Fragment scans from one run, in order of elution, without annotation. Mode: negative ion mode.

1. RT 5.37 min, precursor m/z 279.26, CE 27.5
strong (>30%): 261.19
medium (5-30%): 262.28

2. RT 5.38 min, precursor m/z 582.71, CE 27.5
strong (>30%): 279.20
medium (5-30%): 280.28

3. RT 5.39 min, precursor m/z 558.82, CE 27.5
strong (>30%): 427.34
medium (5-30%): 428.35

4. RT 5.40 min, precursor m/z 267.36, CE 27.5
strong (>30%): 267.27 249.18
medium (5-30%): 250.33 168.44 96.97
weak (<5%): 240.47

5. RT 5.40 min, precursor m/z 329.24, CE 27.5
strong (>30%): 285.27
medium (5-30%): 311.26 231.28
weak (<5%): 286.32

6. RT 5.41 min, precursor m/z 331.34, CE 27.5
strong (>30%): 313.33 286.22
medium (5-30%): 314.25 312.46 287.27 285.28 232.28

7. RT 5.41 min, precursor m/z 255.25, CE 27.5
strong (>30%): 255.29
medium (5-30%): 237.21
weak (<5%): 238.28 155.09 148.00

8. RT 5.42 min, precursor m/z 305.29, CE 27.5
strong (>30%): 261.25
medium (5-30%): 288.30 287.18 262.29 207.27
weak (<5%): 303.32 285.37

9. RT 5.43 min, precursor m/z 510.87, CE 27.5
strong (>30%): 283.23 282.44 281.23 227.17
medium (5-30%): 493.59 491.98 477.52 467.38 463.67 456.65 425.34 424.28 393.73 301.35 284.06 267.09 245.02 182.11

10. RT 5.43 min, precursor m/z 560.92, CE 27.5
strong (>30%): 428.36 427.36
medium (5-30%): 429.50

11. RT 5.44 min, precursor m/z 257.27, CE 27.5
strong (>30%): 257.26 238.20
medium (5-30%): 243.68

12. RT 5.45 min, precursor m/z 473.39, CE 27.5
strong (>30%): 473.31 458.35 457.30 205.09
medium (5-30%): 459.37 443.29 267.21 206.17
weak (<5%): 444.25 416.31

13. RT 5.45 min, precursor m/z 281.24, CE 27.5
strong (>30%): 281.22 263.33
medium (5-30%): 264.39 96.89
weak (<5%): 155.22 111.06 94.92

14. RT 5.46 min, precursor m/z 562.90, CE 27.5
strong (>30%): 563.14 533.62 532.83 520.88 473.56 430.24 429.43 325.25 297.38
medium (5-30%): 544.59 517.83 506.15 450.64 431.64 365.47 311.40 279.24 220.26

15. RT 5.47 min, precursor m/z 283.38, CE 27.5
strong (>30%): 264.15
medium (5-30%): 283.17 265.25 208.00 156.10

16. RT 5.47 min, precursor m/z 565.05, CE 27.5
strong (>30%): 281.23
medium (5-30%): 282.35

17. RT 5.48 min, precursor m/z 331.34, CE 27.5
strong (>30%): 313.30
medium (5-30%): 314.37 287.25
weak (<5%): 331.32 233.23

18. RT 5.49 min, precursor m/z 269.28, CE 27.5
strong (>30%): 269.21 251.27
medium (5-30%): 252.24
weak (<5%): 225.06

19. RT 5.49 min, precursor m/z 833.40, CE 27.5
strong (>30%): 553.26 391.21 255.24
medium (5-30%): 742.68 741.70 700.72 699.72 697.42 578.39 577.36 571.29 554.30 415.22 392.28 297.04 279.34 256.34 241.02

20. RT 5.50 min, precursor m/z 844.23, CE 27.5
strong (>30%): 782.53 723.47 697.47
medium (5-30%): 792.44 781.93 767.44 724.54

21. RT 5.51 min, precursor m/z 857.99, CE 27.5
strong (>30%): 578.28 577.29 554.29 553.24
medium (5-30%): 579.39 555.31 391.17
weak (<5%): 794.55

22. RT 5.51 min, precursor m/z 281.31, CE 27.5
strong (>30%): 281.22 263.26
medium (5-30%): 264.36 262.53 232.90

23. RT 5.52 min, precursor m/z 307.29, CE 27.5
strong (>30%): 289.22
medium (5-30%): 290.26

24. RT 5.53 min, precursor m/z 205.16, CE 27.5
strong (>30%): 205.11
weak (<5%): 190.20 189.14

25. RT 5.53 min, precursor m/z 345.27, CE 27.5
strong (>30%): 313.31
medium (5-30%): 314.28
weak (<5%): 331.30

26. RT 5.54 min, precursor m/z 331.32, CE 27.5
strong (>30%): 313.33
medium (5-30%): 314.26

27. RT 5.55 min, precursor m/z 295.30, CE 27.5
strong (>30%): 295.17 278.25 277.33
medium (5-30%): 293.41 292.48 280.24 279.15 266.16 251.10 237.01 141.25
weak (<5%): 290.98 280.96 183.96 101.03

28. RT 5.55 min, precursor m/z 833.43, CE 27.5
strong (>30%): 741.73 699.65 553.30 391.26 255.25
medium (5-30%): 743.76 742.73 701.58 700.58 577.35 571.31 554.33 415.36 392.17 297.13 279.23 256.33 241.05

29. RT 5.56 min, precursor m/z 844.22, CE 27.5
strong (>30%): 782.45 723.55 697.43
medium (5-30%): 767.46 724.45

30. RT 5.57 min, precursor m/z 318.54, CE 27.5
strong (>30%): 298.33
medium (5-30%): 299.45 285.33 273.29

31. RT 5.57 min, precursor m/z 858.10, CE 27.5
strong (>30%): 782.28 578.30 577.32 554.31 553.26
medium (5-30%): 821.99 802.51 796.45 794.77 768.91 735.45 723.54 695.63 601.56 579.30 571.16 555.31 529.39

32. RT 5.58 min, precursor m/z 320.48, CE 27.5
strong (>30%): 299.34
medium (5-30%): 300.40
weak (<5%): 303.50 272.92

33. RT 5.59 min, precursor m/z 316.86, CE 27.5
strong (>30%): 297.46
weak (<5%): 219.37

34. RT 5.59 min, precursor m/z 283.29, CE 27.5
strong (>30%): 283.19 265.12
medium (5-30%): 266.31
weak (<5%): 252.21

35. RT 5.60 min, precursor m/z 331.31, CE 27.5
strong (>30%): 313.20
medium (5-30%): 314.30
weak (<5%): 331.26

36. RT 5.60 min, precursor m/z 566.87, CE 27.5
strong (>30%): 535.38 534.59 519.66 518.63 477.25 365.55 364.50 336.50 311.48
medium (5-30%): 550.42 522.51 352.30 349.35 340.48 339.37 337.25 265.19 191.08

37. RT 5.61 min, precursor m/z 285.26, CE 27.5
strong (>30%): 285.39 266.18
medium (5-30%): 267.34 163.46

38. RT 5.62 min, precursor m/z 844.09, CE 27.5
strong (>30%): 782.45 723.48 697.61
medium (5-30%): 792.48 767.45 724.41
weak (<5%): 697.00

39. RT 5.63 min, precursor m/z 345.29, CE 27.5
strong (>30%): 313.25
medium (5-30%): 314.26
weak (<5%): 331.22

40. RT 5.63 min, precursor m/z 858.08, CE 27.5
strong (>30%): 796.54 794.20 723.46 579.36 554.32 553.36
medium (5-30%): 840.60 806.32 795.04 782.43 768.62 736.60 724.33 709.25 697.51 577.55 574.81 368.59

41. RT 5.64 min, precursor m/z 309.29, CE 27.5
strong (>30%): 309.16 292.39 291.28
medium (5-30%): 295.08 294.20 293.06 289.23 281.30 278.27 267.27 264.89 183.25 169.25 141.07 135.22
weak (<5%): 277.11 251.16 247.08

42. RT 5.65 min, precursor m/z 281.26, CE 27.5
strong (>30%): 281.32 263.24 262.24
medium (5-30%): 264.22 247.96 237.04 235.98 169.28
weak (<5%): 260.12 253.33 221.03 84.28

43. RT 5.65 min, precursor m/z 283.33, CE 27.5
strong (>30%): 283.35 265.33
medium (5-30%): 264.16 253.19 251.19 174.15 134.97
weak (<5%): 263.25 255.30 188.99 187.23 161.06 120.93

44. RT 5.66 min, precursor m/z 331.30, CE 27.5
strong (>30%): 313.23
medium (5-30%): 314.26

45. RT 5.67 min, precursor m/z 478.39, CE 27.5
strong (>30%): 281.19
weak (<5%): 282.34

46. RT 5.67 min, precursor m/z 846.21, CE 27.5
strong (>30%): 783.48 782.46 724.44 723.55 697.41
medium (5-30%): 768.41 767.46 725.52 698.57

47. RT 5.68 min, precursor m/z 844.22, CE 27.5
strong (>30%): 782.45 723.53 697.52
medium (5-30%): 767.40 724.53

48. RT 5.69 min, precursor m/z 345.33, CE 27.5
strong (>30%): 313.32
medium (5-30%): 314.23
weak (<5%): 331.30

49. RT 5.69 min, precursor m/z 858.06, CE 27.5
strong (>30%): 579.23 553.40 417.32 281.22
medium (5-30%): 795.82 794.54 782.39 723.41 697.45 597.40 580.12 577.28 554.31 551.33 415.10 297.01 279.36
weak (<5%): 735.58

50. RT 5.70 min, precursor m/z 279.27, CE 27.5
strong (>30%): 261.22
medium (5-30%): 279.25 262.28 234.19

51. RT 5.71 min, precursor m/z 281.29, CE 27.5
strong (>30%): 281.25 263.20 262.20
medium (5-30%): 264.23 249.15 248.08 245.32 223.47 96.98
weak (<5%): 252.96 244.49 209.18

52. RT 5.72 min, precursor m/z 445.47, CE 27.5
strong (>30%): 415.30 313.36
medium (5-30%): 428.38 427.36 416.32 314.29 191.07
weak (<5%): 295.30

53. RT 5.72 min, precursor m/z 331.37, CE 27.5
strong (>30%): 313.32
medium (5-30%): 314.28

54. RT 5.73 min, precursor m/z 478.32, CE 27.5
strong (>30%): 281.21
weak (<5%): 282.34

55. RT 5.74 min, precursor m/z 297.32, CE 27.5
strong (>30%): 297.23 280.46 279.20
medium (5-30%): 294.35 282.78 282.14 281.20 253.12 251.91 239.13 214.01 213.03 211.04 198.11 183.98 183.05 152.32
weak (<5%): 111.06

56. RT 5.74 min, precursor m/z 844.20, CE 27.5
strong (>30%): 782.45 723.52 697.46
medium (5-30%): 767.45 724.41

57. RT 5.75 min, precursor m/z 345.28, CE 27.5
strong (>30%): 313.31
medium (5-30%): 314.32

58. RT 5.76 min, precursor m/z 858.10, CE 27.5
strong (>30%): 579.35 417.18 281.23
medium (5-30%): 796.49 795.63 794.41 782.56 723.75 697.51 597.38 577.38 415.36 297.12 279.21 241.06
weak (<5%): 781.94

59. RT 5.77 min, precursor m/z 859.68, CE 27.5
strong (>30%): 782.52 723.42 697.41 579.29 281.26
medium (5-30%): 797.49 796.25 783.61 767.46 724.48 698.50 597.35 580.31 578.64 577.31 417.30 415.27 279.21

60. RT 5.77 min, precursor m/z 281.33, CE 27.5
strong (>30%): 281.15 263.20 262.26
medium (5-30%): 264.15 261.46 237.25 97.04
weak (<5%): 253.23 249.89 248.86 248.19 222.36 205.14 195.09 189.05

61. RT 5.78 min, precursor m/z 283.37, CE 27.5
strong (>30%): 265.16 174.03
medium (5-30%): 283.37 266.20 263.23 255.32 200.18 199.13 189.20 187.14 175.18 173.35 163.02 161.20 158.99 135.00 109.00 82.90

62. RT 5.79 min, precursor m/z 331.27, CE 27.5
strong (>30%): 313.37
medium (5-30%): 314.26

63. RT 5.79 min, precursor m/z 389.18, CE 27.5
strong (>30%): 315.13 297.14

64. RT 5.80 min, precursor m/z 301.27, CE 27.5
strong (>30%): 257.15
medium (5-30%): 203.09

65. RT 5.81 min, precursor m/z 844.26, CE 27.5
strong (>30%): 782.64 723.41 697.37
medium (5-30%): 767.47 724.49

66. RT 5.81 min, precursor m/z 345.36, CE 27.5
strong (>30%): 313.33
medium (5-30%): 314.27

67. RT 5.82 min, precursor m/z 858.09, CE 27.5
strong (>30%): 796.32 795.53 794.47 579.25 417.27 281.24
medium (5-30%): 782.50 767.18 736.48 735.56 723.62 709.35 697.47 597.29 577.41 297.06 279.21 240.86

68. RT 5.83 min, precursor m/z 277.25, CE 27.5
strong (>30%): 259.16 233.20
medium (5-30%): 179.14

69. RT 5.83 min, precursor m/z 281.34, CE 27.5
strong (>30%): 281.24 263.18 262.15
medium (5-30%): 264.37 249.12 248.21 237.27 97.07
weak (<5%): 235.30 224.18 218.88 212.51 183.16

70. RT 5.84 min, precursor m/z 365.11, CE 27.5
strong (>30%): 291.16 273.15

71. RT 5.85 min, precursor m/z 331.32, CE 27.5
strong (>30%): 313.26
medium (5-30%): 314.37

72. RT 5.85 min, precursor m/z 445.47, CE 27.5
strong (>30%): 415.34 313.31
medium (5-30%): 427.45 416.38 314.26 191.06
weak (<5%): 295.28

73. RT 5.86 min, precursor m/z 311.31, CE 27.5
strong (>30%): 311.24 293.30 183.01
medium (5-30%): 294.27 292.52 279.09 267.22 266.37 246.99 225.01 212.08 198.05 197.03 184.10
weak (<5%): 268.20 210.87

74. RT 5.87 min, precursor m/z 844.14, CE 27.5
strong (>30%): 782.41 723.51 697.56
medium (5-30%): 793.50 792.44 780.50 768.61 767.43 724.50 696.83 695.53
weak (<5%): 721.59

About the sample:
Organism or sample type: Rattus norvegicus
Mass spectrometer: Thermo Q Exactive Orbitrap
Run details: material: brain tissue; method: negative mode, reversed phase C18-PFP; chromatography: Reversed phase; ACE Excel 2 C18-PFP (100 x 2.1mm, 2um)
Title: Cocaine administration and withdrawal
Accession: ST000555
